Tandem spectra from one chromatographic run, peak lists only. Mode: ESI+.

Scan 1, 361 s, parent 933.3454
**weak** 638.241,622.230
**medium** 637.238,621.229,469.049
**strong** 620.231
**very strong** 619.227

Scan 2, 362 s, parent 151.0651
**weak** 96.053,78.043
**medium** 149.060,106.039
**strong** 95.050,77.040
**very strong** 105.036

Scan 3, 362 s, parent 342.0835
**medium** 239.000,283.026,150.984,212.985,163.075,195.011,106.038,168.995,230.995,265.015,150.063,194.974
**very strong** 105.034,149.060

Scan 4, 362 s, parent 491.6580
**weak** 179.002
**medium** 371.081,335.100,215.023,389.092,285.065,476.111,197.013,267.055,150.064
**strong** 105.034,475.109
**very strong** 334.098,149.060

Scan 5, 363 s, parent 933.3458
**weak** 638.242,622.231
**medium** 637.238,621.230,469.049
**strong** 620.231
**very strong** 619.228

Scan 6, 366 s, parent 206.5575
**medium** 198.019,150.982,106.045,168.992
**strong** 179.001,160.991,95.050,77.041
**very strong** 105.035,197.013

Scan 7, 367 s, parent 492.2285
**medium** 371.083,335.102,389.092,215.024,285.065,150.063,476.112,197.013,184.074,267.054
**strong** 105.034,475.109
**very strong** 334.098,149.060

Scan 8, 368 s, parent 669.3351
**weak** 353.079,337.105,353.203,667.312,334.098,389.222,372.216
**medium** 669.334,374.230,355.217,371.212,392.242
**strong** 391.238
**very strong** 373.228

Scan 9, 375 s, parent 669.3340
**medium** 374.230,669.334,338.110,392.244,369.195,511.169,233.071,356.223,353.196
**strong** 391.237,337.105,355.216,371.211
**very strong** 373.228

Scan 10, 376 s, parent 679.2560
**weak** 365.232,677.436,677.387,227.129
**medium** 338.109,367.144
**strong** 366.141
**very strong** 365.138,337.104

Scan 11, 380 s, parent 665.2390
**weak** 371.213,369.198,353.127,367.181
**medium** 338.110
**strong** 352.125
**very strong** 351.122,337.106

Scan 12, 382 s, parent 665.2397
**weak** 353.131,371.213,339.111
**medium** 338.110
**strong** 352.125
**very strong** 351.121,337.106

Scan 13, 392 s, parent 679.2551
**weak** 363.214,677.436,367.150,676.405,339.110,337.234,293.211
**medium** 338.110
**strong** 366.142
**very strong** 365.138,337.106

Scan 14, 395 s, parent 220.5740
**weak** 198.013,106.039
**medium** 95.050,160.992,168.996,216.028,77.041,117.002,217.028
**strong** 179.003,150.984
**very strong** 215.024,105.035,197.014

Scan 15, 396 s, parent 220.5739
**weak** 202.016,198.021
**medium** 150.984,160.991,95.050,77.038,168.999,117.002,216.028,106.045
**strong** 179.003
**very strong** 215.023,105.035,197.013

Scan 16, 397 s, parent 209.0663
**medium** 95.050,149.058,160.993,77.040,106.039,150.066
**strong** 197.013,179.002
**very strong** 105.035

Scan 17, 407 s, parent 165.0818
**weak** 96.054,78.044
**medium** 106.039
**strong** 95.050,77.040
**very strong** 105.036

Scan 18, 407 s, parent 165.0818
**weak** 78.043,96.053
**medium** 106.039
**strong** 95.050,77.040
**very strong** 105.036

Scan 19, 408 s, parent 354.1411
**weak** 303.074,199.045,95.048,109.103
**medium** 106.037
**strong** 163.077
**very strong** 105.034

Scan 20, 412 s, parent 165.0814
**weak** 96.053,78.043,163.077
**medium** 106.038
**strong** 95.050,77.040
**very strong** 105.036

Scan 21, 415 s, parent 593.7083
**strong** 451.242,291.238,407.211,144.080,102.070,495.268,165.094,166.092,221.143
**very strong** 133.088,89.062,247.210,177.115,121.067

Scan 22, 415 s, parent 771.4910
**weak** 166.094,407.213,451.240,121.067
**medium** 133.089,247.211,291.238,177.115,768.472,768.979,89.062,144.080,769.494
**very strong** 771.481

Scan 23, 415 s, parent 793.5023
**weak** 166.094,451.240,121.068,407.213
**medium** 133.089,291.238,790.996,247.211,177.116,790.484,89.062,791.501,144.080
**very strong** 793.494

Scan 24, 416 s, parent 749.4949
**medium** 165.098
**strong** 291.245,747.481,144.083,166.097,121.070,124.086,451.250
**very strong** 133.091,746.473,247.216,746.977,177.119,89.064

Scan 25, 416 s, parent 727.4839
**medium** 124.087,451.248,165.098
**strong** 89.064,177.120,291.244,724.964,121.070,725.466,166.098,144.084
**very strong** 133.092,724.460,247.215

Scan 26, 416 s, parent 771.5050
**weak** 166.097,144.083,451.248,121.070,407.220
**medium** 133.091,768.488,768.992,247.215,291.244,177.119,89.064,769.499
**very strong** 771.497

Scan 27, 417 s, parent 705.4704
**medium** 702.947,366.155,177.119,89.064,291.244,703.449,121.070,144.083,166.098,165.098
**strong** 133.091,702.445,247.216
**very strong** 365.152

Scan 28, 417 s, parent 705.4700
**medium** 291.245,366.157,703.454,121.071,144.084,165.099,451.251
**strong** 133.092,702.448,702.951,247.217,89.064,177.120
**very strong** 365.153

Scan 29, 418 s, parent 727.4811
**weak** 166.098,121.070,144.084,451.250,407.221
**medium** 133.092,724.463,724.966,247.217,177.120,89.065,291.246,725.469
**very strong** 727.472

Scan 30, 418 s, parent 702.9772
**medium** 407.223,147.087,451.251,495.279
**strong** 121.070,144.084,165.099,166.098
**very strong** 133.092,365.153,247.217,89.064,177.121,291.245

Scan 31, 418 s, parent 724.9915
**medium** 451.252,124.087,165.098,407.222,147.088,365.154
**strong** 121.071,144.084,166.099
**very strong** 133.092,247.217,291.245,89.064,177.121

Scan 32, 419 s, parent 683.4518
**weak** 291.246,121.071,144.084,165.099,451.252,407.223
**medium** 680.435,133.092,680.938,89.064,247.217,177.121,681.441
**very strong** 683.445

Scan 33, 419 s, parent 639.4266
**medium** 144.084,407.225,451.253,166.099,165.099
**strong** 247.218,89.065,637.409,177.121,121.071,291.246
**very strong** 636.406,636.908,133.092

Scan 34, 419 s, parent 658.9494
**medium** 165.099,495.282,147.088,365.153
**strong** 121.071,144.084,166.098,407.224,451.252
**very strong** 133.092,247.217,89.064,177.121,291.246

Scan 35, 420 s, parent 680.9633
**medium** 144.084,451.252,165.099,407.224,147.087
**strong** 247.217,89.065,337.121,177.120,291.246,121.071,366.157
**very strong** 365.154,133.092

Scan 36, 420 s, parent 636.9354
**medium** 495.280,147.088,124.087
**strong** 291.245,121.071,166.099,451.253,144.084,165.098,407.224
**very strong** 133.092,247.217,89.065,177.121

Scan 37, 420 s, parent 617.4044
**weak** 177.120,291.245,540.031,144.084,451.251,165.098
**medium** 614.390,614.892,133.092,247.217,89.064,121.070,615.394
**very strong** 617.399

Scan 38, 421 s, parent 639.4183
**weak** 177.120,121.070,291.244,144.083,407.222,451.250,147.087
**medium** 636.404,133.092,636.907,247.216,89.064,637.406
**very strong** 639.413

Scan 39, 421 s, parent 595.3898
**weak** 177.120,291.244,144.083,165.098,451.252,102.072
**medium** 592.375,592.878,133.092,89.065,247.217,593.379,121.070
**very strong** 595.385

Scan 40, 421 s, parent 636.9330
**medium** 165.098,147.087,338.122
**strong** 337.120,177.120,121.070,291.246,144.083,166.097,451.251,407.222
**very strong** 133.092,89.065,247.217

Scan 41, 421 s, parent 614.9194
**medium** 121.070,291.245,451.250,407.221,144.084,165.098,147.087,166.099
**strong** 133.092,247.216,89.064,177.120,320.244
**very strong** 319.239

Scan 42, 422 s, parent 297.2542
**medium** 135.123,170.133,93.074,107.091,127.116,121.107,67.058,279.244,153.133
**strong** 95.090,81.074,155.149,109.106
**very strong** 169.129

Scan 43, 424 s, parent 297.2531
**medium** 251.246,93.074,135.122,184.148,121.105,155.148,107.090,79.058
**strong** 169.128,95.089,169.165,81.074,109.106
**very strong** 183.145

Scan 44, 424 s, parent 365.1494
**weak** 89.064,95.091,149.064,353.213,244.116
**medium** 243.108,105.038
**very strong** 365.149

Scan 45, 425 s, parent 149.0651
**medium** 77.042,106.037
**strong** 95.053,149.065
**very strong** 105.039

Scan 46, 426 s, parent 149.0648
**weak** 106.042
**medium** 149.066
**strong** 77.043,95.053
**very strong** 105.038

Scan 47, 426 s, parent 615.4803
**weak** 133.090,321.242
**strong** 320.239
**very strong** 319.235

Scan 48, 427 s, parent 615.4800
**weak** 247.214,89.063,177.118,321.242,291.239
**medium** 320.239,133.091
**very strong** 319.235

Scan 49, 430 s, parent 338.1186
**strong** 107.091,183.080,251.087,163.083,149.064,135.118,215.028,173.097,259.092,296.264
**very strong** 338.121,105.037

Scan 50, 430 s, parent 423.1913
**weak** 421.295,353.213,105.037,163.081,180.993,372.227,179.111,335.200,354.210
**medium** 371.221,302.154
**strong** 301.151,420.294
**very strong** 423.191

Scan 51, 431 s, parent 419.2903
**weak** 293.145,353.210,164.082,335.195,372.221,142.065,169.015,141.024,177.116
**medium** 163.080,105.037,371.221,301.151
**very strong** 419.290

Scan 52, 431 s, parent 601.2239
**weak** 479.185,133.090,89.063,234.090,599.374,365.148,480.184,163.080,177.117,261.117
**medium** 382.110
**strong** 381.106,233.086
**very strong** 601.224

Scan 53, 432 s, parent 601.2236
**weak** 382.110,234.089,133.091,480.182,599.375,89.062,365.148,261.117,163.080,383.112
**medium** 479.182
**strong** 381.106,233.085
**very strong** 601.225

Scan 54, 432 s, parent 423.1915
**weak** 180.997,89.062,324.336,162.987,153.003,274.186,177.117
**medium** 371.223,302.153,353.213,421.297
**strong** 420.293,301.150
**very strong** 423.190

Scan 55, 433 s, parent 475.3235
**weak** 251.088,449.184,149.065,144.083,277.104,71.088,371.223
**medium** 133.090,89.063,177.116
**strong** 472.314,472.814
**very strong** 475.323,473.361

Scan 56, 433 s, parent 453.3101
**weak** 207.061,277.103,233.078,428.282,71.089,241.228,205.101
**medium** 133.090,89.063,451.299,251.064
**strong** 450.299,450.801
**very strong** 453.310

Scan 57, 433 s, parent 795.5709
**weak** 133.090,793.554,793.499,89.063,792.618,794.000
**very strong** 795.571

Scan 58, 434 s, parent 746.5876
**medium** 221.145,730.567,127.151,315.299,175.101,134.093,547.352,178.121,117.094
**strong** 89.063,729.562
**very strong** 133.090,746.587,177.118

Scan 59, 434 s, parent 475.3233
**weak** 177.118,251.091,85.105,450.302,144.080,473.815,221.145,154.093
**medium** 133.090,89.062
**strong** 472.315,472.815
**very strong** 475.323,473.361

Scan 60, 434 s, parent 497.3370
**weak** 85.104,472.312,251.081,277.106,241.226,333.199,113.136
**medium** 494.828,133.089,495.332,89.063,177.118
**strong** 494.327
**very strong** 497.337

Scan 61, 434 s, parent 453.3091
**weak** 207.062,451.801,428.789
**medium** 451.305,133.089,251.065,205.055,251.086,89.064,428.290,277.105
**strong** 450.801
**very strong** 453.310,450.299

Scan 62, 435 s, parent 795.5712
**weak** 133.091,793.549,793.505,792.625
**very strong** 795.571

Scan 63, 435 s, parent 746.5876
**medium** 221.146,730.566,113.136,85.105,547.353,131.074,315.301,271.271,117.095
**strong** 89.063,729.560
**very strong** 133.090,746.588,177.118

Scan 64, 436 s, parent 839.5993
**weak** 133.091,837.588,89.063,836.648,835.649,177.118
**very strong** 839.599

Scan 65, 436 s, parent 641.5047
**medium** 85.105,221.146,639.909,127.152,111.119,71.090,134.095,144.083,113.136,149.063
**strong** 177.117
**very strong** 133.090,639.426,89.063

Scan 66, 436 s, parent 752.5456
**weak** 749.469,749.524
**very strong** 752.548

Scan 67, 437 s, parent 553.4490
**medium** 85.104,71.087,371.240,195.130,283.181,178.122,117.094,327.212,99.118,107.074
**strong** 177.117
**very strong** 133.090,89.063,551.373

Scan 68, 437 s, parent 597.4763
**medium** 233.085,149.064,85.105,479.181,163.080,221.145,595.876,71.090,134.094
**strong** 177.118,595.401,381.105
**very strong** 133.090,89.063

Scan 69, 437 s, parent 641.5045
**medium** 221.146,85.104,113.137,178.121,117.097,639.911,71.090,134.095,315.301,459.299
**strong** 177.117,639.423
**very strong** 133.090,89.063

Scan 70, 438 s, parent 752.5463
**weak** 749.481
**very strong** 752.547

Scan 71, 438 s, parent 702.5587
**medium** 85.105,221.145,686.535,113.136,183.217,127.152,117.096,134.093,315.300
**strong** 702.559,685.531
**very strong** 133.090,89.063,177.117

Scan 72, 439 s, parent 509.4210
**medium** 85.105,71.089,327.212,289.171,274.191,134.093,113.137,333.201,283.187,340.226
**strong** 177.118
**very strong** 133.090,507.344,89.063

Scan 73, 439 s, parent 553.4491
**medium** 117.094,71.089,318.215,99.120,509.423,371.240,113.136,178.122,111.119
**strong** 177.117,551.370,85.104
**very strong** 133.090,89.063

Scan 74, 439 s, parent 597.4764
**medium** 595.398,85.104,71.089,221.145,113.137,134.094,415.269,127.153,311.265,178.122,117.095
**strong** 177.118
**very strong** 133.090,89.063

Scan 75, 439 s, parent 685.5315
**medium** 355.295,85.104,683.447,221.146,71.089,183.216,87.048,134.094,113.136,127.152,90.066
**strong** 177.118
**very strong** 133.090,89.064

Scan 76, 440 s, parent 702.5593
**medium** 221.145,85.105,183.216,271.271,315.299,127.152,503.321,134.094,113.136
**strong** 89.063,702.561,685.533
**very strong** 133.090,177.118

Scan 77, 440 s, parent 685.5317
**medium** 355.296,683.456,183.216,221.145,85.104,682.452,117.095,71.089,134.092,178.118,99.119
**strong** 177.117
**very strong** 133.090,89.063

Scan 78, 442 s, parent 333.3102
**medium** 151.100,150.068,133.090,215.035,331.223,189.047,207.062,331.276
**strong** 89.063,71.089,105.038,85.105
**very strong** 149.065

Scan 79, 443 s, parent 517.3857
**weak** 515.377,133.091,515.347,89.063,85.105,87.047,362.241,166.096,177.119,144.080,296.203,80.058,123.085
**very strong** 517.387

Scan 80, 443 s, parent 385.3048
**weak** 277.102,362.247,233.077,207.058,189.049,321.130,293.154,230.163,163.034,365.164,161.071,227.110
**medium** 251.087
**very strong** 385.305

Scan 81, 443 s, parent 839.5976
**weak** 133.090,89.063,835.647,836.650,177.118
**very strong** 839.599

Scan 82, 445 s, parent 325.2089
**weak** 215.031,277.104,167.063,179.006,270.147,105.037,121.104,149.063,81.072,147.040,285.070,225.136
**medium** 269.142
**very strong** 325.209

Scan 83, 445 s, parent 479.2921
**weak** 147.025,177.117
**medium** 191.016,201.001,237.023,293.088,133.090,220.015,349.153,89.063,275.077,193.069
**strong** 137.004
**very strong** 219.012

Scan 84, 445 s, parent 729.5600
**medium** 221.146,85.105,175.102,271.272,127.151,134.094,117.095,71.089,113.136,265.172
**strong** 89.063,183.217
**very strong** 133.090,177.118

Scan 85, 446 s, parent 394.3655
**medium** 177.119,157.106,196.937,71.089,145.106,178.923,155.013,95.090
**strong** 85.105,377.338,151.101
**very strong** 195.130,89.063,133.091

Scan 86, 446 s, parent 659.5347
**medium** 183.217,459.294,659.536,221.146,315.299,642.508,85.105,271.272,117.094
**strong** 89.063,355.294,641.504
**very strong** 133.090,177.118

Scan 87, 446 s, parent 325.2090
**weak** 131.042,167.064,149.053,147.001,110.979,215.029,165.048,128.988,277.143,147.037,197.018,270.149
**medium** 269.144
**very strong** 325.209

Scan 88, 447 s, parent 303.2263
**weak** 155.076,149.052,146.094
**medium** 99.011
**strong** 71.016,145.091
**very strong** 89.027

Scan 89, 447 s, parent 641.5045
**medium** 326.212,338.119,183.216,85.105,134.094,355.225,221.145,639.436,117.094
**strong** 89.063,177.118
**very strong** 325.209,133.090,337.116

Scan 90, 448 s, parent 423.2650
**weak** 237.060,181.999
**medium** 199.006,134.989
**strong** 153.000,162.985
**very strong** 180.996

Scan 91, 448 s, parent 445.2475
**weak** 343.176,371.172,390.187,177.034
**medium** 389.183,315.108,179.074,259.043,333.118
**strong** 445.248
**very strong** 443.349

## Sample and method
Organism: Homo sapiens
Instrument: maXis
Preparation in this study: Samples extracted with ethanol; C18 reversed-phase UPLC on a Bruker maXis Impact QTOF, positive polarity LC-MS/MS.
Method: C18 RP-UPLC maXis Impact positive mode
Material: oral cavity swab
Clinical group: healthy late preterm infant
